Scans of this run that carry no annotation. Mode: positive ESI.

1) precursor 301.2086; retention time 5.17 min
101.0180 633, 107.0805 518, 109.1022 633, 121.0994 662, 123.1131 734, 145.0981 439, 170.1069 353, 177.1221 324,
193.1204 482, 199.1536 1000, 213.1600 424, 227.1433 331, 241.0973 734, 241.1880 374, 255.1793 496, 255.2123 986,
257.2345 582, 283.2050 367, 285.2140 446, 299.1586 633

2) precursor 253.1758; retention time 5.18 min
79.0746 111, 81.0678 108, 110.1026 82, 121.1038 108, 131.0873 92, 133.1024 231, 135.1154 212, 149.1174 134,
166.9983 88, 173.1308 97, 179.1055 97, 189.1629 539, 206.1359 161, 207.1859 116, 212.2379 109, 217.1560 127,
235.1685 566, 235.2761 109, 236.1725 96, 237.2037 118, 242.1196 104, 253.1786 1000

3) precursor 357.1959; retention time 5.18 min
99.0849 199, 107.9641 179, 193.1246 241, 199.1461 152, 201.1152 89, 241.0945 215, 254.8701 152, 256.1255 179,
293.1323 186, 293.2063 144, 295.1930 192, 299.0957 160, 310.2325 215, 310.8332 192, 315.1692 126, 317.2130 210,
320.2303 176, 321.3104 150, 339.1906 1000, 340.1914 286, 355.1812 179, 355.2394 173

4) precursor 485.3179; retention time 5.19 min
103.0694 821, 143.0837 537, 145.1067 552, 147.0957 537, 154.0592 679, 190.1639 642, 229.1585 813, 249.1394 567,
250.1629 590, 282.0960 530, 286.2081 664, 318.2142 605, 330.1350 537, 357.2067 1000, 363.1626 731, 383.1030 552,
412.1327 590, 439.3286 619, 440.3264 537, 451.0408 806, 453.3102 724, 483.1094 769

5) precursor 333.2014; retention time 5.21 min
119.0845 245, 135.1354 240, 147.1286 237, 149.0553 220, 157.0977 329, 169.0987 332, 172.1150 332, 193.1329 228,
246.1189 234, 253.1947 471, 255.1703 320, 269.1152 201, 269.1896 1000, 271.2118 240, 278.1918 334, 287.2042 554,
289.2108 435, 307.2225 226, 310.1465 201, 315.1862 295, 315.2199 203, 333.1991 671

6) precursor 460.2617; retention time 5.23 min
97.0284 25, 111.0432 28, 119.0843 899, 120.0862 139, 135.0798 176, 136.0806 35, 147.0604 49, 263.1319 34,
281.1386 202, 282.0897 24, 282.1402 34, 295.1147 44, 295.1496 27, 351.2073 24, 371.6924 27, 414.4292 27,
415.2114 1000, 416.2126 360, 417.2318 40, 450.2902 25, 457.3497 35, 458.3212 35

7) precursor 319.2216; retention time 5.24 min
105.0769 146, 109.0267 180, 110.1042 178, 126.1309 177, 171.1177 214, 173.1287 155, 191.1346 195, 193.1220 404,
205.1243 258, 227.1398 141, 243.2070 232, 245.2232 189, 255.2087 840, 273.2256 524, 274.2234 276, 275.2001 261,
292.2448 142, 301.1685 416, 301.2163 638, 302.2101 204, 317.2064 668, 319.2252 1000

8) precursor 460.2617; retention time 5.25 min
91.0526 54, 93.0706 87, 111.0402 70, 119.0851 733, 120.0876 66, 130.0574 63, 133.0871 64, 135.0796 288,
177.1080 91, 228.1181 68, 268.2257 61, 269.0424 77, 276.1570 57, 281.1364 580, 296.0995 63, 323.2020 68,
349.0225 59, 397.2107 66, 415.2140 1000, 416.2094 275, 435.0271 56, 439.3219 57

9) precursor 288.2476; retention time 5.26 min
88.0713 312, 106.0860 1000, 153.0239 301, 159.0783 280, 171.1133 312, 175.1084 294, 179.1414 241, 184.0881 85,
185.1357 234, 213.1258 472, 215.1021 213, 215.1395 280, 227.1026 209, 232.1455 188, 252.0642 397, 260.2059 199

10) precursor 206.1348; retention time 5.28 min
76.0697 562, 102.0536 516, 103.1191 454, 107.0892 397, 124.0719 407, 125.9077 330, 161.1346 449, 165.0126 392,
170.1189 1000, 188.1067 397, 188.1279 474, 196.1210 423

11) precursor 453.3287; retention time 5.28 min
119.0928 365, 145.1032 384, 153.1252 322, 195.1289 464, 197.1554 360, 201.1631 365, 217.1591 322, 219.1754 796,
242.1970 360, 257.2088 412, 281.0434 521, 361.1054 327, 371.0128 393, 406.2894 464, 407.3272 753, 410.3131 393,
411.1539 332, 423.1640 327, 429.1713 464, 436.3282 355, 437.3257 625, 453.3316 1000

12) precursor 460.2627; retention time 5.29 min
87.0860 144, 119.0861 344, 125.0930 158, 133.0836 183, 161.1308 142, 177.1136 209, 199.2036 157, 203.1576 114,
209.1345 105, 212.2332 216, 217.1821 105, 228.1181 117, 273.2292 118, 315.2245 125, 341.3206 122, 349.3056 135,
362.3269 1000, 395.2939 181, 415.2223 220, 442.2810 207, 449.2804 106, 460.2688 199

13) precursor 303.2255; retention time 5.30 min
91.0539 41, 109.1013 111, 123.1196 96, 149.1308 101, 161.1281 38, 179.1065 128, 193.1215 116, 194.1295 46,
195.1370 99, 201.1610 161, 247.1660 41, 248.1700 49, 255.2098 53, 256.2071 42, 257.2255 329, 258.2292 65,
267.2075 52, 285.1835 82, 285.2180 218, 286.2307 66, 301.2215 39, 303.2292 1000

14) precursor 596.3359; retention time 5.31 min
89.0582 39, 103.0471 25, 133.0858 42, 193.0523 28, 220.1217 33, 228.1230 27, 263.1598 21, 305.1559 21,
324.2079 24, 361.1278 28, 371.0932 21, 372.7562 26, 375.1786 25, 516.3871 1000, 517.3921 397, 518.3852 34,
519.4087 29, 581.3448 27, 593.3874 26, 593.8463 40, 594.7904 33, 596.3428 107

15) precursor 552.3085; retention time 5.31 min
101.0624 41, 118.0889 34, 177.0642 44, 188.1294 35, 206.0537 49, 207.1227 31, 228.1091 49, 330.3054 33,
344.1650 46, 367.9970 30, 371.2282 48, 375.1466 31, 401.1943 28, 472.3592 1000, 473.3738 131, 474.3604 55,
490.1599 29, 490.2262 31, 509.2767 31, 525.3000 39, 536.3849 34, 550.6329 121

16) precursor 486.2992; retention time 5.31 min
87.0427 114, 165.0926 97, 177.1081 104, 185.1583 121, 187.1510 135, 191.1736 101, 212.2359 300, 243.1074 100,
283.1763 107, 321.9574 115, 322.2712 102, 351.1931 115, 387.1955 107, 395.2911 115, 405.1842 147, 406.3488 1000,
407.3474 205, 409.2613 103, 461.2521 106, 467.3159 121, 469.3235 141, 483.3448 97

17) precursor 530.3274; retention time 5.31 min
92.0536 165, 117.0898 181, 133.0840 304, 177.1209 161, 194.0473 156, 212.2380 531, 219.1710 159, 220.0552 163,
228.1164 200, 237.0727 172, 263.1534 170, 273.1853 163, 294.2054 211, 299.2003 176, 325.1787 278, 328.2068 218,
371.1551 156, 406.3573 262, 437.2687 167, 450.3785 1000, 451.3847 379, 491.0488 222

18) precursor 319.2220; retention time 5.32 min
111.0760 108, 119.0873 231, 151.1032 152, 175.1123 197, 195.1085 146, 203.1812 110, 213.1668 241, 215.1374 122,
217.1672 114, 246.1559 110, 255.2122 806, 256.2162 210, 256.2478 129, 272.2120 130, 272.9216 110, 273.2198 899,
274.2212 130, 275.2360 192, 299.1973 113, 301.2078 119, 317.1944 141, 319.2252 1000

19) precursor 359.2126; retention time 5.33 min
117.0676 116, 123.1127 56, 188.1275 28, 198.1265 88, 213.1126 90, 271.1227 59, 288.9190 66, 289.1749 52,
299.0552 47, 300.8805 73, 301.2148 48, 311.2448 58, 312.1897 46, 314.2690 67, 318.0851 57, 318.6831 59,
322.0169 44, 339.0540 38, 339.1880 61, 340.8568 72, 357.2188 302, 359.2174 1000

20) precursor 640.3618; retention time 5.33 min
133.0862 289, 201.1632 185, 247.1698 177, 264.8091 219, 311.1195 166, 323.2037 170, 338.2526 198, 367.1925 202,
371.2231 168, 405.2402 300, 414.2831 202, 430.0154 200, 437.1978 434, 504.2846 181, 523.7844 217, 538.8245 272,
559.0667 170, 560.4175 1000, 561.4056 319, 574.2296 206, 637.3110 206, 638.4291 213

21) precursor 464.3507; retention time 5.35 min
149.1281 96, 177.1104 70, 197.0989 64, 203.1802 66, 204.0686 79, 236.1399 71, 270.2419 591, 270.2866 63,
271.2490 74, 282.1895 102, 314.2661 632, 315.2791 99, 316.2762 71, 358.2940 1000, 359.2960 120, 402.3248 137,
403.3245 74, 427.2958 64, 446.3473 536, 447.3480 98, 461.8053 71, 464.3515 256

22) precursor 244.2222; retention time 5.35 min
144.0975 591, 171.0720 809, 197.0517 1000, 207.1715 618, 226.2544 618, 227.1996 800, 228.0603 582, 230.8790 109

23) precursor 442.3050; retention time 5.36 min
89.0609 58, 112.0876 90, 133.0815 67, 146.1333 70, 165.0811 61, 165.1276 73, 189.0193 115, 189.1086 65,
191.1869 70, 201.1320 92, 204.0746 79, 221.1326 70, 310.2134 78, 323.2379 58, 331.1595 67, 394.2736 61,
423.2831 67, 424.2798 87, 425.3776 58, 426.2650 78, 432.8026 59, 442.3100 1000

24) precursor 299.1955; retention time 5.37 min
107.0855 71, 109.1013 107, 115.0748 73, 129.0647 82, 133.1022 64, 153.0615 48, 159.1201 89, 160.1179 57,
173.1299 51, 181.1262 64, 182.1077 147, 183.1154 62, 199.1421 71, 211.1440 358, 239.1367 65, 253.1923 1000,
254.1943 85, 255.1979 93, 257.1504 57, 263.1743 68, 271.2067 52, 281.1858 58

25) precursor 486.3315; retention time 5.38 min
89.0589 669, 90.0657 856, 103.0399 873, 115.1109 703, 127.0801 712, 133.0791 661, 209.1034 1000, 209.1225 627,
211.1322 873, 221.1660 644, 233.0688 602, 255.0769 644, 255.2486 687, 279.1451 652, 352.2563 635, 382.2035 822,
400.3050 635, 406.1966 619, 407.3483 813, 421.2664 746, 425.1792 839, 468.3027 619

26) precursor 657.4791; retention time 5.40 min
117.0929 117, 226.2179 123, 276.1650 101, 291.2186 95, 311.2208 99, 314.2679 198, 319.2387 82, 358.2919 600,
358.3628 82, 359.2966 293, 402.3205 725, 403.3303 212, 446.3460 688, 447.3502 146, 490.3740 348, 534.3951 364,
534.4453 86, 578.4288 97, 622.4707 95, 640.4626 1000, 641.4654 477, 642.4745 137

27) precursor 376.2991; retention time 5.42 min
147.1108 25, 159.0823 30, 183.1136 31, 194.1397 46, 195.1403 36, 203.1065 31, 216.1788 28, 217.1028 18,
226.1819 80, 226.2139 1000, 227.2198 148, 227.2612 41, 229.1879 27, 234.1541 31, 234.2237 14, 313.1205 30,
317.2129 29, 322.2165 31, 324.0891 31, 339.1292 26, 357.2150 42, 359.2553 18

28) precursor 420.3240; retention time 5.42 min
97.0635 20, 129.0773 19, 147.0781 20, 177.1105 28, 207.0460 23, 220.1533 17, 226.2146 1000, 227.2177 86,
228.9383 17, 261.1589 22, 270.2513 14, 317.1888 18, 319.2403 24, 361.2220 20, 362.1667 18, 362.2457 14,
376.3001 25, 393.2109 23, 393.6845 17, 403.0096 17, 410.1494 19, 420.3303 629

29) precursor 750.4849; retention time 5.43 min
177.1098 40, 221.1431 42, 233.0667 36, 249.0407 39, 305.1487 33, 306.2150 36, 330.2486 36, 383.9872 57,
397.2084 45, 408.7538 38, 443.1046 35, 446.3592 32, 447.3431 33, 479.3018 33, 512.3631 42, 556.4003 36,
574.3994 39, 581.3538 43, 662.8994 37, 663.2214 32, 729.5136 60, 750.4953 1000

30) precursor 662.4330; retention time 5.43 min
133.0906 113, 145.0702 54, 175.1517 66, 177.1136 44, 195.0505 64, 208.8797 55, 237.0747 86, 268.9753 54,
276.1874 46, 277.2148 44, 289.1771 55, 313.1810 48, 344.1860 44, 359.2408 70, 422.2462 48, 448.7237 88,
456.2223 48, 460.2334 68, 642.4761 47, 660.4208 64, 660.4771 143, 662.4413 1000

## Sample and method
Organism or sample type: Homo sapiens
Instrument: maXis
Preparation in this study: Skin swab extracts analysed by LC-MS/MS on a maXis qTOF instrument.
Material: skin swab extract
Study: skin swabs
